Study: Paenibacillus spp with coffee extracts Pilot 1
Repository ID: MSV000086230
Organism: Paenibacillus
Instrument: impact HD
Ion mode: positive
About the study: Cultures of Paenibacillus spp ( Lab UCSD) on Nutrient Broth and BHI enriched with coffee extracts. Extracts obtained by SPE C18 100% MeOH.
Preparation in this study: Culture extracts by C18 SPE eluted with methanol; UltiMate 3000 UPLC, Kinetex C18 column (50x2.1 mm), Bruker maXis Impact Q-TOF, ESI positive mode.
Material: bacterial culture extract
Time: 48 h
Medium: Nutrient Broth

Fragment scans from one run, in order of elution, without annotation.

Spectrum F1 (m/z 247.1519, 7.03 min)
  (165.0929 13%)
  (148.0640 24%)
  (125.0649 5%)
  (124.0616 100%)
  (120.0518 3%)
  (107.0320 4%)
  (83.0283 5%)

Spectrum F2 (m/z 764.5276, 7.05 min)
  (764.5275 100%)
  (762.5136 3%)
  (762.3658 1%)
  (762.0061 3%)
  (761.7610 5%)
  (761.5073 2%)
  (751.0052 3%)
  (750.7498 1%)
  (746.1864 2%)
  (745.8273 2%)
  (745.5120 11%)
  (745.1799 18%)
  (744.8434 12%)
  (707.1627 1%)
  (700.8105 2%)
  (687.4656 2%)
  (685.4385 6%)
  (677.4475 1%)
  (554.3644 2%)
  (519.2620 1%)
  (505.3320 1%)
  (467.3172 1%)
  (447.2813 1%)
  (438.2844 3%)
  (228.9689 2%)
  (214.9518 4%)
  (117.0662 2%)
  (102.0990 4%)

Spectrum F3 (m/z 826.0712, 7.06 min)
  (826.0715 100%)
  (824.2897 7%)
  (824.0496 9%)
  (823.7939 18%)
  (823.5480 15%)
  (812.8054 7%)
  (811.8145 10%)
  (811.5618 8%)
  (811.3152 7%)
  (811.0580 6%)
  (793.5311 7%)
  (788.0342 6%)
  (787.7720 8%)
  (787.5235 7%)
  (787.0221 11%)
  (784.2108 9%)
  (783.8702 9%)
  (782.5510 8%)
  (778.8696 9%)
  (765.5491 8%)
  (765.1998 15%)
  (764.8621 31%)
  (764.5286 33%)
  (764.1985 23%)
  (763.5156 7%)
  (745.1890 9%)
  (744.8442 8%)
  (686.4469 14%)
  (641.4545 7%)
  (551.7058 9%)
  (519.2611 7%)
  (493.3233 9%)
  (473.9783 8%)
  (228.9660 7%)
  (214.9531 7%)
  (184.8709 7%)

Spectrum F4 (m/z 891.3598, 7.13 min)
  (891.3581 100%)
  (874.3674 1%)
  (847.2404 1%)
  (840.3337 1%)
  (826.0742 1%)
  (801.5536 1%)
  (499.1972 2%)
  (416.1388 2%)
  (415.1374 5%)

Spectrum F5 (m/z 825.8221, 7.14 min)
  (825.8203 100%)
  (824.3013 5%)
  (824.0494 6%)
  (823.8007 9%)
  (823.5595 9%)
  (822.5572 10%)
  (813.2983 5%)
  (812.7993 4%)
  (811.8098 4%)
  (811.5634 5%)
  (787.7856 6%)
  (787.5234 5%)
  (787.0427 6%)
  (784.5594 4%)
  (783.2148 4%)
  (782.3090 5%)
  (782.0342 5%)
  (779.8636 4%)
  (778.8735 4%)
  (776.2687 4%)
  (765.8683 4%)
  (765.5251 7%)
  (765.1996 17%)
  (764.8618 36%)
  (764.5236 48%)
  (764.1930 25%)
  (745.1762 8%)
  (744.8401 7%)
  (686.4368 12%)
  (685.4258 6%)
  (641.9348 7%)
  (554.3737 4%)
  (512.6605 4%)
  (473.9744 7%)
  (467.3098 4%)
  (380.7468 4%)

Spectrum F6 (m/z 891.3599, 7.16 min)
  (891.3592 100%)
  (499.1968 1%)
  (416.1459 1%)
  (415.1367 5%)

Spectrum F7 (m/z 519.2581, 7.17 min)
  (519.2585 100%)
  (517.4589 5%)
  (517.3675 3%)
  (444.3755 4%)
  (230.9241 2%)
  (205.0239 2%)
  (186.9741 2%)
  (184.8678 11%)
  (172.9589 3%)
  (166.9884 2%)
  (134.9801 2%)
  (123.0918 3%)
  (104.9641 3%)

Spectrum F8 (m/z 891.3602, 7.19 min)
  (891.3607 100%)
  (888.3531 1%)
  (887.8310 1%)
  (874.8638 1%)
  (874.6021 1%)
  (872.2856 1%)
  (861.9171 1%)
  (849.5712 1%)
  (846.9048 1%)
  (825.8308 1%)
  (764.8679 1%)
  (764.1898 1%)
  (500.2049 1%)
  (499.1978 1%)
  (416.1443 2%)
  (415.1367 7%)
  (221.0984 1%)
  (184.8709 1%)
  (172.9607 1%)
  (64.9437 1%)

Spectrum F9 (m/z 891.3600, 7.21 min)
  (891.3597 100%)
  (825.5630 2%)
  (764.8509 2%)
  (764.5251 2%)
  (519.2559 1%)
  (499.1965 1%)
  (416.1398 2%)
  (415.1352 6%)
  (184.8688 1%)

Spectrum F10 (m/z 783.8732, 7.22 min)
  (783.8724 100%)
  (782.2922 13%)
  (782.1903 54%)
  (782.0411 8%)
  (781.5427 10%)
  (781.4252 3%)
  (781.1912 59%)
  (780.2768 3%)
  (780.2037 7%)
  (768.2925 3%)
  (765.8676 3%)
  (765.7695 6%)
  (765.5251 12%)
  (765.1924 26%)
  (765.0121 7%)
  (764.8585 42%)
  (764.5237 88%)
  (764.1901 74%)
  (763.8810 5%)
  (763.8494 4%)
  (763.5205 5%)
  (754.5323 4%)
  (750.7530 4%)
  (744.8378 3%)
  (739.9954 3%)
  (680.8074 3%)
  (642.4357 3%)
  (587.5477 6%)
  (563.3818 3%)
  (525.8566 3%)
  (525.3506 3%)
  (438.2879 3%)
  (268.9857 3%)
  (172.9578 4%)

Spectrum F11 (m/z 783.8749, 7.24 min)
  (783.8746 100%)
  (782.2926 19%)
  (782.1954 61%)
  (782.0388 9%)
  (781.7191 4%)
  (781.5391 6%)
  (781.3439 3%)
  (781.1919 72%)
  (780.2020 4%)
  (771.5090 3%)
  (768.0344 4%)
  (767.7951 3%)
  (767.5186 5%)
  (765.9989 3%)
  (765.7668 5%)
  (765.5244 13%)
  (765.2617 5%)
  (765.1945 30%)
  (764.9896 3%)
  (764.8596 56%)
  (764.5290 75%)
  (764.1908 84%)
  (763.8616 4%)
  (763.5103 3%)
  (750.5173 3%)
  (740.2521 6%)
  (739.9984 7%)
  (739.7539 5%)
  (739.4954 4%)
  (641.9397 3%)
  (587.5510 5%)
  (551.3605 4%)
  (380.2462 3%)
  (268.9877 3%)
  (172.9551 3%)
  (104.9643 3%)

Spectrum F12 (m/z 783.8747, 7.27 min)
  (783.8740 100%)
  (782.2863 9%)
  (782.1909 36%)
  (782.0406 10%)
  (781.5409 5%)
  (781.4745 2%)
  (781.1911 42%)
  (780.4806 3%)
  (780.2723 5%)
  (780.2104 4%)
  (779.8709 5%)
  (779.7341 3%)
  (769.9389 3%)
  (768.0245 3%)
  (767.7743 5%)
  (767.5150 4%)
  (765.8636 3%)
  (765.7767 4%)
  (765.5295 20%)
  (765.2621 9%)
  (765.1931 24%)
  (764.8607 49%)
  (764.5251 80%)
  (764.1902 78%)
  (740.2427 3%)
  (739.7461 4%)
  (739.4918 2%)
  (438.2877 3%)
  (240.9498 3%)
  (230.9217 3%)
  (214.9499 7%)
  (172.9587 5%)

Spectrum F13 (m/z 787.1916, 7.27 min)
  (785.5480 4%)
  (785.1963 7%)
  (784.8732 10%)
  (784.5397 28%)
  (784.2079 79%)
  (783.8726 100%)
  (783.5381 65%)
  (783.2025 5%)
  (768.0217 3%)
  (765.8624 4%)
  (765.5288 12%)
  (765.1970 30%)
  (764.8608 50%)
  (764.5278 81%)
  (764.1956 62%)
  (763.5167 3%)
  (745.1823 3%)
  (587.5455 4%)
  (228.9691 3%)

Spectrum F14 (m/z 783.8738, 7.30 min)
  (783.8734 100%)
  (782.2906 12%)
  (782.1843 12%)
  (782.0427 7%)
  (781.1797 11%)
  (780.7479 3%)
  (780.2017 4%)
  (770.5329 3%)
  (768.0303 4%)
  (767.7788 3%)
  (766.1979 3%)
  (765.8651 4%)
  (765.7779 4%)
  (765.5285 11%)
  (765.2590 5%)
  (765.1945 23%)
  (764.9984 4%)
  (764.8627 49%)
  (764.5254 68%)
  (764.1913 90%)
  (750.5034 3%)
  (743.2599 3%)
  (739.9959 3%)
  (739.7352 4%)
  (739.4941 3%)
  (699.9839 3%)
  (587.5536 5%)
  (409.2629 3%)
  (228.9695 4%)
  (215.1270 3%)
  (172.9597 3%)
  (117.0644 3%)

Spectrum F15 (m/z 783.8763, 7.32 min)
  (783.8734 100%)
  (782.2896 15%)
  (782.1927 5%)
  (782.0435 9%)
  (781.7415 3%)
  (781.5308 4%)
  (781.4883 3%)
  (781.2020 6%)
  (781.1334 2%)
  (780.5085 3%)
  (780.2699 2%)
  (780.2042 3%)
  (770.5148 2%)
  (769.9370 3%)
  (768.2880 3%)
  (767.7771 4%)
  (766.1992 4%)
  (765.8600 2%)
  (765.7615 3%)
  (765.5291 14%)
  (765.1978 24%)
  (765.0541 2%)
  (764.8612 41%)
  (764.7904 2%)
  (764.5298 72%)
  (764.1905 70%)
  (758.3242 2%)
  (751.5044 3%)
  (740.2491 3%)
  (740.0088 3%)
  (737.5085 4%)
  (612.9129 3%)
  (587.5421 2%)
  (496.3271 2%)
  (254.9762 3%)
  (228.9679 2%)

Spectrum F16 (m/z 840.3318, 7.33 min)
  (840.3347 88%)
  (838.8057 14%)
  (838.5610 45%)
  (838.3141 35%)
  (838.1721 9%)
  (838.0604 17%)
  (837.8298 8%)
  (837.5795 29%)
  (837.3319 25%)
  (837.0793 40%)
  (836.8282 44%)
  (836.5758 13%)
  (826.8217 9%)
  (826.5739 41%)
  (826.3245 46%)
  (826.0703 100%)
  (825.8236 74%)
  (825.5667 42%)
  (802.2903 13%)
  (802.0425 9%)
  (801.7891 13%)
  (801.5514 14%)
  (784.8724 10%)
  (784.5493 13%)
  (784.2119 28%)
  (783.8743 64%)
  (783.5357 36%)
  (783.2043 10%)
  (765.2023 10%)
  (764.8630 20%)
  (764.5245 26%)
  (764.1909 15%)
  (687.4489 10%)
  (686.4413 12%)
  (583.3976 8%)
  (214.9451 8%)

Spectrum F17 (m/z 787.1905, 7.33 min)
  (785.2073 4%)
  (784.8737 11%)
  (784.5438 27%)
  (784.2076 61%)
  (783.8754 100%)
  (783.5379 60%)
  (783.2030 4%)
  (767.7832 4%)
  (765.8641 3%)
  (765.5273 12%)
  (765.1976 20%)
  (764.8622 43%)
  (764.5252 69%)
  (764.1931 55%)
  (254.9682 4%)

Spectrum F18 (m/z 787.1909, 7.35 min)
  (785.5488 4%)
  (785.2139 9%)
  (784.8792 14%)
  (784.5447 33%)
  (784.2087 82%)
  (783.8754 100%)
  (783.5405 74%)
  (783.2045 7%)
  (768.0310 5%)
  (765.5317 12%)
  (765.1932 32%)
  (764.8633 58%)
  (764.5273 70%)
  (764.1923 75%)
  (254.9652 3%)
  (176.0462 3%)

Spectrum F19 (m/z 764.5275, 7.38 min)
  (764.5259 100%)
  (761.9176 1%)
  (761.7173 1%)
  (750.4958 1%)
  (744.8503 1%)
  (728.4924 1%)
  (699.4648 1%)
  (686.4379 1%)
  (685.4321 4%)
  (670.9694 1%)
  (583.8931 1%)
  (563.3730 1%)
  (554.3735 1%)
  (505.3254 1%)
  (496.3254 2%)
  (467.3038 1%)
  (447.2867 1%)
  (438.2789 1%)
  (409.7647 1%)
  (409.2603 2%)
  (380.2405 1%)
  (254.9661 1%)
  (214.9492 1%)
  (186.1040 1%)
  (176.0454 1%)
  (117.0677 1%)
  (104.9629 1%)
  (102.0994 2%)

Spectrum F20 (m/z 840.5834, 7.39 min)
  (840.5868 78%)
  (839.0732 8%)
  (838.8100 10%)
  (838.5658 22%)
  (838.3134 24%)
  (838.0670 13%)
  (837.5845 15%)
  (837.3284 27%)
  (837.0823 41%)
  (836.8275 34%)
  (836.5691 11%)
  (826.8136 7%)
  (826.5760 35%)
  (826.3232 53%)
  (826.0705 64%)
  (825.8224 100%)
  (825.5817 34%)
  (803.0540 7%)
  (802.0370 13%)
  (801.7815 12%)
  (801.5473 8%)
  (784.8837 10%)
  (784.5446 13%)
  (784.2112 24%)
  (783.8743 49%)
  (783.5372 42%)
  (783.2047 10%)
  (765.5197 6%)
  (765.1921 10%)
  (764.8626 21%)
  (764.5258 32%)
  (764.1901 23%)
  (687.4448 12%)
  (686.4429 10%)
  (268.9850 6%)
  (254.9657 7%)

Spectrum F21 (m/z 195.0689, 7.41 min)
  (195.0700 30%)
  (139.0452 5%)
  (138.0414 100%)
  (123.0171 20%)
  (110.0428 26%)

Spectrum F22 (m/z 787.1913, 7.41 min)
  (785.2119 7%)
  (784.8749 18%)
  (784.5406 41%)
  (784.2092 70%)
  (783.8728 100%)
  (783.5403 69%)
  (783.2018 11%)
  (765.8585 3%)
  (765.5296 15%)
  (765.1984 21%)
  (764.8596 54%)
  (764.5271 67%)
  (764.1932 55%)
  (254.9665 3%)

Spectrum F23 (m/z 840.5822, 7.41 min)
  (840.5802 100%)
  (839.0637 10%)
  (838.8170 14%)
  (838.5650 44%)
  (838.3235 27%)
  (838.0599 20%)
  (837.8286 15%)
  (837.5815 17%)
  (837.4498 10%)
  (837.3303 33%)
  (837.0724 41%)
  (836.8262 36%)
  (827.0852 11%)
  (826.8329 13%)
  (826.5716 49%)
  (826.3209 87%)
  (826.0736 86%)
  (825.8212 92%)
  (825.5698 67%)
  (802.0428 10%)
  (801.7909 19%)
  (801.5434 15%)
  (784.8732 11%)
  (784.5445 28%)
  (784.2107 44%)
  (783.8666 75%)
  (783.5383 48%)
  (783.2071 12%)
  (765.1977 16%)
  (764.8663 31%)
  (764.5188 30%)
  (764.1946 27%)
  (687.4409 14%)
  (686.4369 11%)
  (513.0090 10%)
  (172.9584 10%)

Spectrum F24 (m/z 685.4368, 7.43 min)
  (685.4365 100%)
  (683.3583 1%)
  (520.2703 1%)
  (519.2552 2%)
  (228.9665 1%)
  (226.9326 1%)
  (214.9480 1%)
  (209.9214 1%)
  (186.9755 1%)
  (172.9577 1%)
  (104.9647 1%)

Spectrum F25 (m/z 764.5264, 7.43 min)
  (764.5263 100%)
  (762.4353 1%)
  (761.4219 1%)
  (744.8354 1%)
  (729.2405 1%)
  (729.0067 1%)
  (728.7430 1%)
  (687.4386 1%)
  (686.4506 2%)
  (685.4327 3%)
  (679.4621 1%)
  (641.9389 1%)
  (641.4312 1%)
  (621.4102 1%)
  (554.3624 1%)
  (496.3247 1%)
  (467.3011 2%)
  (447.2848 1%)
  (438.7784 2%)
  (438.2814 2%)
  (380.2468 1%)
  (351.2132 1%)
  (313.1822 1%)
  (228.9665 1%)
  (215.1255 1%)
  (175.1100 1%)
  (117.0650 1%)
  (102.0990 2%)

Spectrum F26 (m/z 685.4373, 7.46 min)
  (685.4368 100%)
  (519.2576 2%)
  (228.9718 1%)
  (214.9534 1%)
  (184.8676 1%)
  (176.0464 1%)
  (158.9388 1%)

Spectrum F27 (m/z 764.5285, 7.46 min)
  (764.5269 100%)
  (761.5204 1%)
  (761.4231 2%)
  (745.1715 1%)
  (721.4859 1%)
  (699.4813 1%)
  (686.4459 2%)
  (685.4368 5%)
  (641.9344 1%)
  (612.4139 1%)
  (583.3903 1%)
  (563.3669 1%)
  (525.3450 1%)
  (519.2619 1%)
  (467.8084 1%)
  (467.3011 1%)
  (447.2877 1%)
  (438.7839 1%)
  (409.2584 1%)
  (389.2454 1%)
  (380.2381 1%)
  (371.2336 1%)
  (254.9642 1%)
  (240.9528 1%)
  (186.9762 1%)
  (175.1121 1%)
  (172.9602 1%)
  (117.0665 1%)

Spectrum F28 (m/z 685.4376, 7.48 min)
  (685.4375 100%)
  (519.2565 2%)
  (254.9636 1%)
  (228.9687 1%)
  (214.9497 1%)
  (188.9499 1%)
  (186.9765 1%)
  (172.9595 1%)
  (104.9632 1%)

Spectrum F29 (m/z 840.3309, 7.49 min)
  (840.3357 100%)
  (838.8144 15%)
  (838.5639 17%)
  (838.3109 24%)
  (838.0645 14%)
  (837.8286 7%)
  (837.5800 24%)
  (837.4253 7%)
  (837.3297 20%)
  (837.0786 28%)
  (836.8239 19%)
  (836.5786 19%)
  (827.5562 7%)
  (827.3311 7%)
  (826.8221 10%)
  (826.5751 31%)
  (826.3248 50%)
  (826.0731 64%)
  (825.8235 66%)
  (825.5668 35%)
  (802.0395 12%)
  (801.7857 12%)
  (801.5498 7%)
  (797.3056 8%)
  (784.8803 8%)
  (784.5446 27%)
  (784.2051 29%)
  (783.8772 36%)
  (783.5357 38%)
  (783.2008 11%)
  (765.5247 7%)
  (764.8597 8%)
  (764.5223 19%)
  (764.1925 16%)
  (686.4401 13%)
  (240.9528 8%)

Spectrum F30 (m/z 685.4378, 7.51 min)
  (685.4370 100%)
  (520.2617 1%)
  (519.2571 2%)
  (254.9676 1%)
  (214.9516 1%)
  (186.9759 1%)
  (176.0450 1%)
  (172.9580 1%)
  (128.9292 1%)

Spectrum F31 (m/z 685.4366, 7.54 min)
  (685.4363 100%)
  (683.4341 1%)
  (520.2666 1%)
  (519.2547 1%)
  (228.9654 1%)
  (214.9514 1%)
  (186.9758 1%)
  (184.8696 1%)
  (176.9908 1%)
  (172.9560 1%)
  (158.9422 1%)
  (104.9636 1%)
  (90.9478 1%)

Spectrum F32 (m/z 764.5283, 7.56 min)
  (764.5264 100%)
  (758.0186 1%)
  (750.3080 1%)
  (686.4392 2%)
  (685.4351 5%)
  (612.4213 1%)
  (583.8921 1%)
  (563.3849 1%)
  (554.8765 2%)
  (525.8531 1%)
  (525.3223 3%)
  (524.3183 12%)
  (519.2518 1%)
  (505.3312 2%)
  (496.8232 2%)
  (496.3295 2%)
  (447.2854 1%)
  (438.2814 2%)
  (409.2604 1%)
  (389.2416 2%)
  (371.2237 1%)
  (186.9749 2%)
  (186.1042 1%)
  (172.9605 1%)
  (168.0456 1%)
  (138.0309 1%)
  (102.0988 2%)
  (101.0438 1%)

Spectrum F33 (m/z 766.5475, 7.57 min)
  (766.5468 75%)
  (764.8621 64%)
  (764.5276 100%)
  (764.1923 85%)
  (685.4332 4%)
  (525.3196 6%)
  (524.3168 20%)
  (138.0302 5%)

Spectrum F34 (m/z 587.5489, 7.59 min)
  (587.5483 100%)
  (585.5316 1%)
  (521.2643 1%)
  (520.2628 3%)
  (519.2589 10%)
  (515.4692 1%)
  (266.8765 1%)
  (254.9653 1%)
  (209.9248 1%)
  (186.9767 1%)
  (176.0462 1%)
  (104.9643 2%)

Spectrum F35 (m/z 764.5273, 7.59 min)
  (764.5258 100%)
  (762.1243 1%)
  (761.4498 1%)
  (745.1799 1%)
  (700.4944 1%)
  (686.4410 3%)
  (685.4347 5%)
  (612.4175 1%)
  (538.3403 1%)
  (525.8461 1%)
  (525.3186 4%)
  (524.3175 15%)
  (496.3279 1%)
  (467.3084 1%)
  (447.2822 1%)
  (389.2408 2%)
  (380.2381 1%)
  (273.1736 1%)
  (240.9543 1%)
  (228.9673 2%)
  (226.0531 2%)
  (214.9490 2%)
  (186.0602 1%)
  (168.0449 1%)
  (157.0994 1%)
  (144.0422 1%)
  (117.0655 2%)
  (102.0993 3%)
  (101.0419 1%)

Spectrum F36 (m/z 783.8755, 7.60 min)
  (783.8754 100%)
  (782.2878 12%)
  (782.0355 6%)
  (781.9141 2%)
  (781.7585 2%)
  (781.5270 3%)
  (781.3456 2%)
  (780.5359 2%)
  (780.4339 1%)
  (780.2818 4%)
  (780.0263 2%)
  (769.7320 2%)
  (769.5293 1%)
  (768.2767 1%)
  (768.0312 1%)
  (767.7795 2%)
  (767.5218 2%)
  (765.7628 2%)
  (765.5283 5%)
  (765.2715 3%)
  (765.1951 8%)
  (765.0156 2%)
  (764.8627 18%)
  (764.5299 29%)
  (764.1910 26%)
  (740.0034 2%)
  (739.7465 2%)
  (621.4188 1%)
  (583.8831 2%)
  (525.3493 2%)
  (505.3266 2%)
  (496.3186 2%)
  (254.9666 3%)
  (240.9479 2%)
  (186.1087 2%)
  (117.0651 1%)

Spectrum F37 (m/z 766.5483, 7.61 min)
  (766.5456 48%)
  (764.8618 68%)
  (764.5264 100%)
  (764.1935 74%)
  (685.4391 6%)
  (524.3145 10%)

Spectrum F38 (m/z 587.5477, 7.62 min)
  (587.5484 100%)
  (585.5283 1%)
  (585.4738 1%)
  (521.2667 1%)
  (520.2606 4%)
  (519.2601 13%)
  (254.9659 1%)
  (240.9474 1%)
  (214.9490 1%)
  (186.9775 1%)
  (176.0456 1%)
  (172.9580 2%)
  (134.9789 1%)
  (104.9637 1%)
  (90.9447 1%)

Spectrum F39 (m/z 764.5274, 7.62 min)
  (764.5271 100%)
  (762.5189 1%)
  (746.9333 1%)
  (744.4949 1%)
  (743.7695 1%)
  (737.5121 1%)
  (728.5016 2%)
  (686.4517 1%)
  (685.4435 6%)
  (679.4655 1%)
  (563.3687 1%)
  (545.3552 1%)
  (525.3461 1%)
  (524.3188 7%)
  (496.3205 1%)
  (467.3061 2%)
  (380.2420 2%)
  (351.2148 2%)
  (254.9687 2%)
  (240.9514 1%)
  (233.1628 1%)
  (228.9668 2%)
  (186.9730 2%)
  (138.0271 2%)
  (102.0994 2%)

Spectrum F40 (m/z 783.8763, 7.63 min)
  (783.8724 100%)
  (782.2903 9%)
  (782.0366 8%)
  (781.7468 3%)
  (781.6913 1%)
  (781.5147 2%)
  (781.3320 2%)
  (781.1989 1%)
  (781.1276 2%)
  (781.0220 2%)
  (780.5261 3%)
  (780.2809 2%)
  (780.0208 3%)
  (770.1391 2%)
  (769.9307 1%)
  (768.0279 3%)
  (765.7662 2%)
  (765.5234 5%)
  (765.2668 4%)
  (765.1967 5%)
  (764.8614 14%)
  (764.5266 21%)
  (764.1942 19%)
  (743.7496 1%)
  (728.4935 1%)
  (699.9779 2%)
  (583.3903 1%)
  (554.8698 2%)
  (525.3388 2%)
  (496.3207 2%)
  (438.2871 1%)
  (409.2594 2%)
  (254.9681 2%)
  (240.9516 2%)
  (186.1070 1%)
  (117.0651 2%)
